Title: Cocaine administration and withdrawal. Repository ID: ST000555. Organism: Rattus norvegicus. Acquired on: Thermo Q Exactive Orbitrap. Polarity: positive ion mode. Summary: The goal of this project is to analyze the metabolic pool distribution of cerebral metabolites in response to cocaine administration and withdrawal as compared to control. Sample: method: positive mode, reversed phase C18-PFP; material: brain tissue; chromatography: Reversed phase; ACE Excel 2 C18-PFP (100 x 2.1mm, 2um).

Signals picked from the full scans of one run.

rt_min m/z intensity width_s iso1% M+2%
3.20 880.7 3.6e4 4 - -
3.20 783.7 3.4e4 5 - -
3.20 701.6 2.9e4 6 - -
3.20 698.1 9.5e4 3 35 -
3.20 808.9 5.7e4 4 - -
3.20 911.7 5.6e4 5 59 -
3.20 723.9 5.3e4 3 60 -
3.20 250.1 4.5e4 3 - -
3.20 938.8 3.9e4 3 - -
3.20 738.9 3.3e4 2 - -
3.20 313.1 2.9e4 4 - -
3.20 672.6 2.9e4 5 - -
3.20 616.9 2.8e4 2 - -
3.20 939.5 2.8e4 3 - -
3.21 718.4 8.6e4 3 - -
3.21 729.7 6.4e4 4 - -
3.21 495.2 5.8e4 2 - -
3.21 731.8 4.3e4 3 - -
3.21 909.1 4.1e4 3 - -
3.21 496.2 3.9e4 2 44 -
3.21 904.8 3.8e4 2 76 -
3.21 940.6 3.7e4 4 88 -
3.21 784.7 3.6e4 3 - -
3.21 941.4 3.5e4 3 - -
3.21 764.1 3.4e4 2 - -
3.21 923.2 3.3e4 3 - -
3.21 604.4 3.2e4 3 - -
3.21 757.2 3.2e4 2 - -
3.21 769.8 2.9e4 6 - -
3.22 759.2 5.9e4 3 46 -
3.22 714.4 5.0e4 4 - -
3.22 746.5 2.8e4 8 - -
3.23 315.2 7.5e4 2 - -
3.23 633.1 4.7e4 3 - -
3.23 316.2 3.9e4 3 - -
3.23 892.6 1.2e5 2 57 -
3.23 145.2 1.1e5 20 - -
3.23 632.8 6.2e4 5 - -
3.23 207.0 4.5e4 8 - -
3.23 162.1 4.4e4 19 - -
3.23 664.4 3.7e4 4 - -
3.23 766.0 3.3e4 5 - -
3.23 910.3 3.3e4 3 - -
3.23 80.3 3.1e4 18 - -
3.24 790.8 5.0e4 4 - -
3.24 813.5 4.7e4 4 - -
3.24 901.1 3.3e4 10 - -
3.24 964.2 3.2e4 3 - -
3.24 903.4 2.9e4 4 - -
3.24 550.3 2.8e4 2 - -
3.25 860.7 9.4e4 2 - -
3.25 888.5 8.9e4 2 - -
3.25 194.1 7.3e4 3 - -
3.25 688.5 5.3e4 3 42 -
3.25 840.3 3.3e4 3 - -
3.25 777.7 3.0e4 3 - -
3.25 328.2 2.9e4 5 - -
3.25 192.1 1.2e5 2 - -
3.25 902.7 8.3e4 2 70 -
3.25 193.3 5.4e4 3 - -
3.25 177.1 5.4e4 6 - -
3.25 689.0 4.6e4 4 48 -
3.25 666.6 4.6e4 3 - -
3.25 840.8 4.1e4 3 - -
3.25 330.0 3.6e4 6 - -
3.25 733.4 3.5e4 5 - -
3.25 299.1 3.4e4 2 - -
3.25 994.1 3.2e4 1 - -
3.25 295.2 2.9e4 2 - -
3.25 866.4 2.9e4 4 - -
3.26 248.1 1.0e5 2 - -
3.26 184.1 7.2e4 3 - -
3.26 889.1 3.8e4 3 - -
3.26 715.4 3.4e4 3 - -
3.26 860.0 3.4e4 2 - -
3.26 835.1 3.4e4 2 - -
3.26 253.2 2.8e4 2 - -
3.26 300.2 2.8e4 5 - -
3.27 247.3 3.5e4 3 - -
3.27 744.0 1.0e5 2 - -
3.27 213.0 4.8e4 12 - -
3.27 569.4 3.3e4 2 - -
3.27 291.2 2.9e4 3 - -
3.28 798.1 1.1e5 3 - -
3.28 638.6 6.9e4 4 41 -
3.28 462.4 6.1e4 2 - -
3.28 463.4 4.7e4 2 34 -
3.28 761.7 3.6e4 13 - -
3.28 880.1 3.3e4 8 77 -
3.28 128.2 3.0e4 18 - -
3.28 141.2 2.9e4 12 - -
3.29 262.1 5.1e4 3 - -
3.29 768.7 3.3e4 3 - -
3.29 727.8 2.8e4 2 - -
3.29 753.1 1.2e5 5 - -
3.29 795.1 3.9e4 6 - -
3.29 832.0 3.6e4 5 - -
3.29 798.7 3.5e4 2 - -
3.30 913.9 6.4e4 3 - -
3.30 173.0 6.0e4 26 - -
3.30 301.0 4.9e4 3 - -
3.30 769.2 4.6e4 2 - -
3.30 727.1 3.0e4 4 - -
3.30 917.8 2.9e4 4 88 -
3.31 782.3 1.1e5 4 32 24
3.31 197.0 9.8e4 5 - -
3.31 635.7 4.1e4 4 33 -
3.31 280.2 4.0e4 4 - -
3.31 813.7 3.2e4 3 - -
3.31 784.0 3.2e4 2 - -
3.31 819.1 2.9e4 2 - -
3.31 794.6 9.7e4 3 - -
3.31 214.0 8.7e4 5 - -
3.31 924.3 6.3e4 3 91 -
3.31 635.9 6.1e4 3 - -
3.31 119.1 6.0e4 87 - -
3.31 925.1 5.3e4 3 42 -
3.31 815.6 2.9e4 6 - -
3.32 924.7 1.1e5 3 52 -
3.32 702.6 8.8e4 3 - -
3.32 682.5 3.2e4 3 - -
3.32 333.3 3.0e4 3 - -
3.33 707.6 5.5e4 3 - -
3.33 350.1 4.0e4 3 36 -
3.33 902.6 3.4e4 3 - -
3.33 788.9 3.3e4 5 - -
3.33 702.2 3.1e4 6 - -
3.34 897.6 3.0e4 3 - -
3.34 707.0 2.8e4 3 58 -
3.34 895.8 7.9e4 3 - -
3.34 645.1 6.9e4 2 - -
3.34 948.4 6.7e4 3 83 24
3.34 859.8 5.6e4 3 - -
3.34 175.1 4.1e4 26 - -
3.34 803.7 3.0e4 9 - -
3.35 895.6 4.8e4 4 - -
3.35 875.0 3.3e4 3 - -
3.35 656.1 3.2e4 2 39 -
3.36 95.3 8.0e4 3 - -
3.36 791.0 4.8e4 2 70 -
3.36 874.4 3.5e4 4 - -
3.36 829.2 2.9e4 2 - -
3.37 184.2 1.2e5 3 - -
3.37 292.2 4.2e4 3 - -
3.37 944.6 3.1e4 2 - -
3.37 613.4 3.0e4 2 - -
3.38 979.1 3.5e4 6 53 -
3.38 982.7 3.2e4 3 - -
3.38 644.2 2.9e4 4 - -
3.39 740.3 4.5e4 3 - -
3.39 881.6 4.2e4 3 - -
3.39 882.3 3.9e4 5 - -
3.39 244.1 3.6e4 3 - -
3.39 739.8 3.4e4 3 - -
3.39 355.1 4.1e4 3 29 -
3.40 263.9 8.7e4 3 29 -
3.40 205.0 6.8e4 11 - -
3.40 220.9 6.2e4 3 - -
3.40 918.3 5.5e4 4 - -
3.40 220.1 4.5e4 20 - -
3.40 923.2 3.8e4 3 - -
3.40 372.2 3.7e4 3 37 -
3.41 103.2 5.7e4 88 - -
3.41 933.8 4.0e4 4 - -
3.41 960.4 3.1e4 5 - -
3.41 226.2 3.0e4 3 - -
3.41 179.2 2.8e4 20 - -
3.41 131.2 2.8e4 20 - -
3.41 725.5 7.7e4 4 - -
3.41 469.1 6.7e4 3 - -
3.41 208.2 4.3e4 3 - -
3.41 622.7 3.3e4 2 - -
3.41 950.8 3.2e4 3 - -
3.41 719.4 3.1e4 5 - -
3.41 945.4 3.0e4 5 - -
3.41 99.1 3.0e4 101 - -
3.41 928.7 2.9e4 2 - -
3.42 130.2 1.1e5 2 - -
3.42 918.8 5.5e4 2 - -
3.42 952.2 3.4e4 3 - -
3.43 647.1 5.1e4 4 - -
3.43 258.2 3.5e4 4 - -
3.43 735.7 3.4e4 4 - -
3.43 732.2 1.1e5 2 - -
3.43 166.2 1.0e5 3 - -
3.43 850.6 8.8e4 5 - -
3.43 424.2 4.4e4 4 - -
3.43 745.2 3.3e4 3 - -
3.43 830.1 3.2e4 3 - -
3.44 652.3 1.1e5 2 43 17
3.44 884.3 1.0e5 2 - -
3.44 335.3 6.9e4 2 34 -
3.44 448.0 6.4e4 3 - -
3.44 760.8 6.0e4 3 - -
3.44 704.4 4.4e4 3 - -
3.44 746.0 4.2e4 3 - -
3.44 621.9 4.0e4 4 - -
3.44 827.2 3.6e4 3 - -
3.44 792.9 3.1e4 5 - -
3.44 451.0 3.1e4 3 - -
